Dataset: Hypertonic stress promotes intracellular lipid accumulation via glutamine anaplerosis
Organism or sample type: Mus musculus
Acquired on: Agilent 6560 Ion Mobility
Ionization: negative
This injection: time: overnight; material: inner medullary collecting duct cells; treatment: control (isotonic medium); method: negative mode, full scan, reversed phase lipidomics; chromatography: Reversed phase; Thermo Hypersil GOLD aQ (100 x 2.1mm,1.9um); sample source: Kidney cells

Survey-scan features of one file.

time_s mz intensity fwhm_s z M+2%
938 860.6862 4.5e4 16 - -
938 770.6053 2.5e4 10 1 -
940 712.6450 5.1e4 6 1 -
942 680.6194 1.9e5 6 1 12
945 845.7932 2.4e4 28 1 -
946 871.6834 4.7e4 23 - -
947 678.6403 3.1e4 8 1 -
947 1009.7459 2.6e4 11 1 -
948 761.7351 2.5e4 11 1 -
949 845.6729 2.8e5 17 - -
949 847.6788 4.5e4 16 1 -
953 986.7559 3.0e4 10 1 -
954 810.6367 5.0e4 9 1 -
955 784.6216 2.8e5 8 1 -
956 720.6505 4.6e4 11 1 -
956 960.7411 4.5e4 6 1 28
957 194.9892 2.3e4 443 - -
959 694.6353 3.4e6 7 1 11
959 112.9853 1.3e5 513 - -
959 762.6218 5.9e4 7 1 -
959 648.6294 5.8e4 7 1 -
959 684.6058 4.9e4 6 1 42
959 711.6245 4.5e4 6 1 -
960 833.7951 3.0e4 17 1 -
960 812.6509 2.5e4 10 1 -
962 786.6367 1.8e5 8 1 14
962 898.6888 2.8e4 15 1 -
963 885.7054 7.3e4 17 1 17
964 914.6822 1.4e5 14 1 17
965 872.6742 2.6e5 17 1 17
967 846.6594 6.8e5 20 1 16
967 1674.3780 4.1e4 13 1 58
967 1004.7673 2.9e4 7 1 -
967 1661.3477 2.5e4 12 1 54
968 859.6905 2.8e6 18 1 15
968 888.6685 1.6e5 20 1 18
968 927.6769 1.2e5 19 1 18
968 759.7587 7.9e4 11 1 21
971 828.6478 2.0e5 8 1 17
973 820.6424 1.1e5 25 - -
973 789.7686 5.1e4 10 1 25
973 1011.7614 3.2e4 9 1 29
974 1037.7775 2.6e4 11 1 -
975 708.6510 2.7e4 7 1 -
976 821.6458 5.6e4 25 1 -
977 980.7669 3.3e4 9 1 -
978 954.7515 5.8e4 9 1 21
984 988.7717 2.6e4 8 1 -
991 722.6667 2.6e4 8 1 -
996 938.7571 4.7e4 8 1 -
996 1039.7929 2.7e4 9 1 -
1000 801.8053 4.5e4 13 1 -
1002 1008.7978 2.4e4 11 1 -
1004 982.7830 1.3e5 7 1 23
1004 831.8149 2.8e4 13 1 -
1032 1010.8138 2.5e4 7 1 -
1033 1397.9455 4.7e4 17 1 -
1033 843.8521 2.4e4 22 1 -
1034 1371.9304 5.5e4 17 1 -
1035 916.6995 4.7e4 27 1 20
1035 1423.9597 2.5e4 37 1 -
1035 900.7046 2.5e4 31 1 -
1039 874.6896 7.9e4 36 1 17
1052 894.9428 2.4e4 104 - -
1053 848.6730 2.4e4 39 1 -
1059 1425.9769 1.1e5 23 1 -
1060 1399.9619 1.8e5 23 1 40
1061 1451.9921 3.1e4 28 1 -
1066 1373.9446 3.1e4 24 1 37
1070 113.0606 2.9e4 512 - -
1077 248.9727 1.9e5 379 - -
1082 593.4085 3.4e4 108 - -
1091 1427.9926 1.5e5 25 - -
1092 1454.0080 4.5e4 24 1 -
1092 473.2815 4.0e4 262 - -
1093 944.9397 2.4e4 140 - -
1094 1428.9965 1.2e5 25 1 16
1098 1401.9763 7.2e4 28 1 38
1132 1456.0241 3.5e4 30 1 45
1138 1431.0141 2.9e4 35 1 -
1146 1403.9929 3.6e4 37 1 43
1162 341.0046 2.5e4 446 - -
1185 308.9999 2.3e4 447 - -
1186 1174.0346 2.9e4 9 1 -
1257 291.0059 2.5e4 454 - -
1290 373.0096 2.4e4 448 - -
1362 596.5255 2.7e4 6 1 -
1368 810.5260 2.6e4 13 1 -
1369 844.6054 3.4e4 15 1 16
1370 816.5746 2.6e4 16 1 -
1371 788.5438 2.0e5 18 1 15
1371 158.9753 5.6e4 33 1 -
1371 760.5125 3.7e4 19 1 17
1373 666.5087 2.7e4 26 1 -
1377 231.0870 2.3e4 23 - -
1380 596.5251 3.2e4 15 1 -
1402 130.9657 3.5e4 28 1 -
1405 174.9554 3.6e4 29 - -
1409 180.9730 2.8e4 30 - -
1672 421.1860 2.3e4 8 1 6
